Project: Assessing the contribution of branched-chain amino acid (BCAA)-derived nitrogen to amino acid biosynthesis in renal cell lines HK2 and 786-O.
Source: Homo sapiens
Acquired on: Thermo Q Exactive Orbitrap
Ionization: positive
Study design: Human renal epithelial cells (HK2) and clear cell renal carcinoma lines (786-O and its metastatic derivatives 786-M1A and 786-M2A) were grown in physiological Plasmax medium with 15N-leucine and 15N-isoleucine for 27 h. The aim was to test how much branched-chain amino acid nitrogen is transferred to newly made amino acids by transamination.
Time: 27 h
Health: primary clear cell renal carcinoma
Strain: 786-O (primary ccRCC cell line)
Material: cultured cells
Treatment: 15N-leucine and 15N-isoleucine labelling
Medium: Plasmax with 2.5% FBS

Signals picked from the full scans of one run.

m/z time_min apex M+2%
146.980 0.57 3.9e6 -
128.953 0.59 1.6e6 -
234.076 1.32 4.6e6 5
492.322 1.37 7.2e6 5
475.295 1.37 1.9e6 -
674.460 1.41 3.9e6 9
680.477 1.41 3.4e6 13
748.523 1.41 3.0e6 -
724.524 1.41 2.8e6 23
663.451 1.41 2.0e6 11
536.163 1.43 2.0e6 29
554.174 1.43 1.3e6 37
422.325 1.43 1.2e6 -
690.455 1.43 1.1e6 -
480.155 1.43 1.1e6 27
391.283 1.45 1.2e8 4
149.023 1.45 1.5e7 -
413.264 1.45 3.4e6 -
190.049 1.45 3.1e6 -
494.345 1.45 1.8e6 31
697.450 1.45 1.2e6 -
653.424 1.45 1.2e6 -
716.519 1.45 1.2e6 -
719.464 1.45 1.1e6 -
730.535 1.47 1.9e7 -
746.565 1.47 1.6e7 15
744.550 1.47 7.4e6 -
746.601 1.47 7.0e6 11
718.571 1.47 6.3e6 16
744.586 1.47 5.0e6 -
81.394 1.47 2.9e6 -
716.555 1.47 2.8e6 -
81.393 1.47 2.4e6 -
389.110 1.47 1.3e6 23
328.211 1.47 1.2e6 -
675.436 1.47 1.1e6 -
742.570 1.47 1.1e6 -
732.550 1.49 1.0e8 15
706.535 1.49 1.3e7 10
704.520 1.49 9.1e6 -
718.534 1.49 4.5e6 -
81.392 1.49 2.7e6 -
720.549 1.49 2.3e6 -
728.518 1.49 2.2e6 -
678.504 1.49 2.2e6 19
394.315 1.49 1.6e6 -
438.341 1.49 1.3e6 -
184.073 1.49 1.3e6 -
690.539 1.49 1.1e6 -
703.572 1.51 1.6e7 12
279.158 1.51 3.8e6 -
701.556 1.51 2.5e6 -
350.289 1.51 1.5e6 -
675.541 1.54 2.1e6 13
329.152 1.54 1.4e6 -
255.158 1.54 1.4e6 -
672.406 1.54 1.3e6 -
272.184 1.54 1.2e6 -
414.283 1.56 4.3e7 4
341.194 1.56 1.5e7 2
397.257 1.56 1.3e7 3
285.132 1.56 5.7e6 -
267.122 1.56 4.0e6 -
429.247 1.56 2.6e6 -
430.278 1.56 2.4e6 -
628.380 1.56 1.8e6 -
413.251 1.56 1.7e6 -
446.273 1.56 1.7e6 -
395.241 1.56 1.7e6 -
323.184 1.56 1.6e6 -
650.393 1.56 1.5e6 -
345.183 1.56 1.5e6 -
259.168 1.56 1.3e6 -
435.234 1.56 1.3e6 -
419.239 1.58 7.0e6 4
183.077 1.58 3.3e6 -
584.354 1.58 1.7e6 -
540.328 1.58 1.6e6 -
606.367 1.58 1.6e6 -
562.341 1.58 1.5e6 -
736.429 1.58 1.1e6 -
692.403 1.60 1.6e6 -
163.075 1.60 1.4e6 -
518.316 1.60 1.2e6 -
496.302 1.60 1.1e6 -
239.127 1.60 1.1e6 -
508.374 1.60 1.1e6 -
604.351 1.62 2.6e6 -
522.353 1.62 2.5e6 -
358.221 1.62 2.4e6 -
648.377 1.62 2.1e6 -
524.369 1.62 1.8e6 -
328.195 1.62 1.3e6 -
520.331 1.62 1.3e6 -
207.158 1.62 1.2e6 -
560.325 1.64 3.1e6 -
434.338 1.64 2.7e6 -
466.327 1.64 1.7e6 -
480.343 1.64 1.6e6 -
476.305 1.64 1.5e6 -
284.169 1.64 1.4e6 -
516.299 1.66 3.2e6 -
496.337 1.66 3.0e6 -
472.273 1.66 2.8e6 -
432.278 1.66 2.0e6 -
190.089 1.68 6.5e6 -
315.173 1.68 3.6e6 -
388.253 1.68 3.2e6 -
428.247 1.68 2.6e6 -
344.226 1.71 4.8e6 -
343.294 1.71 3.2e6 -
384.221 1.71 2.0e6 -
193.143 1.71 1.6e6 -
176.073 1.73 2.9e7 5
300.200 1.73 6.7e6 -
314.180 1.73 3.7e6 -
233.095 1.73 2.5e6 -
283.174 1.73 2.4e6 -
358.206 1.73 2.3e6 -
402.232 1.73 1.4e6 -
162.058 1.75 2.6e7 4
239.148 1.75 6.2e6 -
195.122 1.75 3.8e6 -
219.079 1.75 3.2e6 -
270.154 1.75 2.6e6 -
256.174 1.75 2.5e6 -
253.127 1.75 2.1e6 -
213.072 1.75 1.7e6 -
191.091 1.75 1.3e6 -
261.120 1.75 1.2e6 -
340.195 1.75 1.1e6 -
145.031 1.75 1.1e6 -
328.159 1.75 1.1e6 -
372.185 1.75 1.1e6 -
185.096 1.77 3.4e7 1
110.064 1.77 2.2e7 -
123.096 1.77 5.9e6 -
209.101 1.77 1.4e6 -
184.090 1.77 1.3e6 -
139.017 1.77 1.1e6 -
207.078 1.79 1.3e6 -
171.112 1.81 1.4e7 -
104.070 1.81 1.1e7 -
190.107 1.81 9.3e6 -
148.042 1.81 3.1e6 -
246.169 1.83 7.4e6 -
220.117 1.86 8.4e7 1
242.099 1.86 1.9e7 1
194.084 1.86 8.2e6 5
216.066 1.86 1.9e6 -
202.107 1.86 1.6e6 -
311.178 1.86 1.4e6 -
212.094 1.88 4.5e7 5
101.071 1.88 2.3e6 -
234.076 1.90 1.2e7 -
369.350 1.90 7.8e6 5
232.153 1.92 1.5e7 -
141.113 1.92 2.2e6 -
146.165 1.92 2.1e6 -
250.050 1.94 1.5e6 -
111.066 1.96 1.8e6 -
114.091 2.05 4.4e6 -
300.288 2.05 2.3e6 -
128.953 2.36 1.4e6 -
144.982 2.53 8.5e6 -
235.912 2.55 1.7e6 22
233.914 2.57 2.0e6 -
83.060 2.59 2.2e6 -
185.096 2.64 6.4e7 1
110.064 2.64 4.2e7 -
162.058 2.64 2.7e7 4
326.377 2.64 1.5e7 3
239.138 2.64 1.4e7 -
148.042 2.64 9.2e6 4
261.120 2.64 7.7e6 -
124.086 2.64 5.6e6 4
298.096 2.64 4.2e6 -
219.079 2.64 3.8e6 -
229.060 2.64 3.0e6 -
184.090 2.64 2.3e6 -
205.063 2.64 2.2e6 -
158.153 2.64 2.0e6 -
270.154 2.64 1.9e6 -
314.180 2.64 1.8e6 -
253.127 2.64 1.7e6 -
355.062 2.64 1.7e6 -
145.031 2.64 1.4e6 -
167.086 2.64 1.3e6 -
299.092 2.64 1.3e6 -
204.122 2.64 1.1e6 -
123.096 2.66 1.3e7 3
101.071 2.66 3.5e6 -
146.026 2.66 3.5e6 -
332.330 2.66 3.1e6 4
123.055 2.66 2.9e6 -
209.101 2.66 2.5e6 -
271.073 2.66 2.4e6 -
207.078 2.66 2.3e6 -
342.371 2.66 1.7e6 -
109.058 2.66 1.7e6 6
284.294 2.66 1.5e6 -
246.169 2.68 2.3e7 1
118.086 2.68 8.7e6 -
234.076 2.70 2.9e6 -
104.070 2.76 4.2e6 -
83.060 2.76 2.0e6 -
220.117 2.89 1.5e8 1
242.099 2.89 2.9e7 1
304.298 2.89 8.9e6 2
202.107 2.89 2.7e6 -
232.153 2.91 6.5e7 1
124.086 2.93 2.0e6 -
124.087 3.00 1.9e6 -
245.094 3.07 1.1e6 6
124.086 3.11 1.9e6 -
111.116 3.11 1.4e6 -
100.112 3.11 1.2e6 -
268.103 3.15 2.6e6 4
111.066 3.17 1.6e6 -
104.070 3.20 4.7e6 -
128.953 3.20 1.3e6 -
136.061 3.33 1.3e6 -
83.060 3.35 2.0e6 -
124.086 3.37 2.0e6 -
218.138 3.39 3.2e7 1
241.154 3.43 1.5e6 -
114.066 3.45 1.1e8 -
227.124 3.45 6.5e6 -
115.069 3.45 4.8e6 -
124.086 3.45 2.0e6 -
115.063 3.45 1.2e6 -
136.048 3.48 5.7e6 -
83.060 3.52 2.0e6 -
104.070 3.54 3.9e6 -
210.133 3.54 3.3e6 -
124.086 3.54 2.0e6 -
84.044 3.54 1.1e6 -
189.073 3.58 2.7e6 -
121.084 3.60 1.5e6 -
114.091 3.63 2.0e6 -
166.086 3.67 5.0e7 -
120.080 3.67 2.0e7 -
171.112 3.67 5.5e6 -
103.054 3.67 1.5e6 -
100.112 3.67 1.1e6 -
124.086 3.77 2.0e6 -
84.044 3.77 1.1e6 -
104.070 3.80 4.8e6 -
84.044 4.01 1.2e6 -
83.060 4.03 2.0e6 -
101.071 4.03 1.8e6 -
124.086 4.05 1.9e6 -
134.102 4.10 1.7e6 -
114.091 4.14 2.2e6 -
86.096 4.14 1.9e6 -
87.093 4.18 3.6e6 -
133.098 4.20 3.5e7 -
162.075 4.27 3.4e6 2
84.044 4.27 1.3e6 -
204.122 4.29 1.3e8 1
124.086 4.31 2.1e6 -
83.060 4.33 2.1e6 -
118.081 4.33 1.1e6 -
104.070 4.35 5.1e6 -
119.089 4.42 1.2e7 -
118.081 4.44 1.8e6 3
118.086 4.46 2.8e8 -
119.089 4.48 1.5e7 -
118.082 4.50 2.0e6 -
118.089 4.50 1.6e6 -
118.072 4.50 1.6e6 -
118.099 4.50 1.0e6 -
87.093 4.55 3.4e6 -
86.096 4.55 2.7e6 -
132.101 4.57 2.2e7 -
119.089 4.59 8.4e6 -
133.031 4.61 1.5e6 -
248.148 4.68 5.6e6 1
111.116 4.70 1.3e6 -
150.058 4.76 1.2e7 4
133.031 4.76 3.2e6 5
84.044 4.76 1.3e6 -
104.070 5.04 5.6e6 -
159.091 5.04 2.6e6 -
205.096 5.10 3.7e7 1
188.070 5.10 2.5e7 1
234.076 5.10 4.3e6 -
111.066 5.30 1.7e6 -
141.113 5.32 1.3e6 -
84.044 5.32 1.2e6 -
142.159 5.38 1.6e7 -
128.143 5.62 1.7e6 -
80.131 5.66 3.8e6 -
80.131 5.75 7.6e6 -
104.070 5.79 5.5e6 -
118.086 5.81 3.1e7 1
171.112 5.81 6.3e6 -
124.087 5.81 2.2e6 -
119.083 5.83 2.6e6 -
142.158 5.83 1.8e6 -
119.089 5.83 1.6e6 -
126.136 5.85 8.2e7 1
80.131 5.85 1.0e7 -
127.139 5.85 4.8e6 -
190.107 5.85 3.1e6 -
130.158 5.85 1.9e6 -
167.162 5.85 1.6e6 -
104.070 5.88 4.7e6 -
125.130 5.88 2.1e6 -
194.084 5.90 8.0e6 -
364.267 5.90 1.7e6 -
212.094 5.92 4.0e7 5
80.131 5.92 9.5e6 -
117.073 5.92 1.2e6 -
288.252 5.92 1.1e6 -
170.092 5.96 5.2e6 -
130.159 5.96 2.3e6 -
124.086 6.00 2.3e6 -
83.060 6.00 2.3e6 -
100.112 6.02 1.1e6 -
83.060 6.08 2.4e6 -
116.055 6.08 1.4e6 -
116.066 6.13 3.6e6 -
101.071 6.13 1.9e6 -
84.044 6.23 1.4e6 -
116.062 6.23 1.1e6 -
354.201 6.25 1.4e6 -
116.078 6.25 1.3e6 -
116.104 6.27 1.9e6 -
116.064 6.27 1.5e6 -
116.074 6.29 4.0e6 77
116.083 6.29 3.5e6 -
231.133 6.29 1.8e6 -
160.034 6.29 1.1e6 -
327.157 6.31 6.0e6 -
116.066 6.31 5.5e6 -
116.057 6.31 4.5e6 -
116.082 6.31 3.3e6 -
138.052 6.31 1.4e6 -
117.067 6.33 7.8e7 1
194.047 6.33 1.6e6 -
116.070 6.36 7.2e8 1
116.074 6.40 6.0e6 68
116.058 6.40 4.0e6 -
157.097 6.42 3.7e6 -
116.083 6.42 2.9e6 -
116.077 6.42 1.9e6 -
116.075 6.44 4.5e6 21
83.060 6.44 2.7e6 -
116.105 6.44 1.5e6 -
116.037 6.44 1.2e6 -
83.060 6.59 2.1e6 -
117.073 6.63 1.2e7 -
126.136 6.67 1.5e6 -
391.052 6.99 1.2e6 -
162.112 7.01 4.6e8 -
499.055 7.01 3.7e6 -
338.049 7.01 3.4e6 -
497.058 7.01 2.8e6 -
340.046 7.01 2.8e6 -
342.043 7.01 1.2e6 -
393.049 7.01 1.2e6 -
554.055 7.01 1.2e6 43
713.064 7.03 2.0e7 82
711.067 7.03 1.6e7 -
717.058 7.03 9.2e6 44
709.070 7.03 8.8e6 -
83.060 7.03 1.9e6 -
100.112 7.03 1.4e6 -
553.057 7.03 1.3e6 -
442.058 7.03 1.2e6 -
605.061 7.03 1.1e6 105
446.052 7.05 3.3e6 -
444.055 7.05 2.9e6 -
501.052 7.05 2.8e6 -
707.072 7.05 2.2e6 -
448.049 7.05 2.1e6 -
336.052 7.05 1.7e6 -
552.058 7.05 1.4e6 -
285.046 7.05 1.2e6 -
503.049 7.07 1.5e6 -
721.052 7.07 1.2e6 -
660.061 7.07 1.1e6 -
162.104 7.12 4.7e6 -
162.117 7.14 3.3e6 -
162.102 7.14 2.8e6 -
162.097 7.14 1.4e6 -
163.115 7.16 7.3e7 -
136.075 7.16 6.6e6 -
117.067 7.16 3.2e6 -
83.060 7.16 2.4e6 -
162.126 7.16 1.2e6 -
118.086 7.16 1.1e6 -
147.044 7.16 1.1e6 -
182.080 7.18 3.5e7 -
165.054 7.18 6.5e6 -
162.167 7.18 1.9e6 -
123.044 7.18 1.9e6 -
162.124 7.18 1.6e6 -
239.138 7.20 5.4e6 -
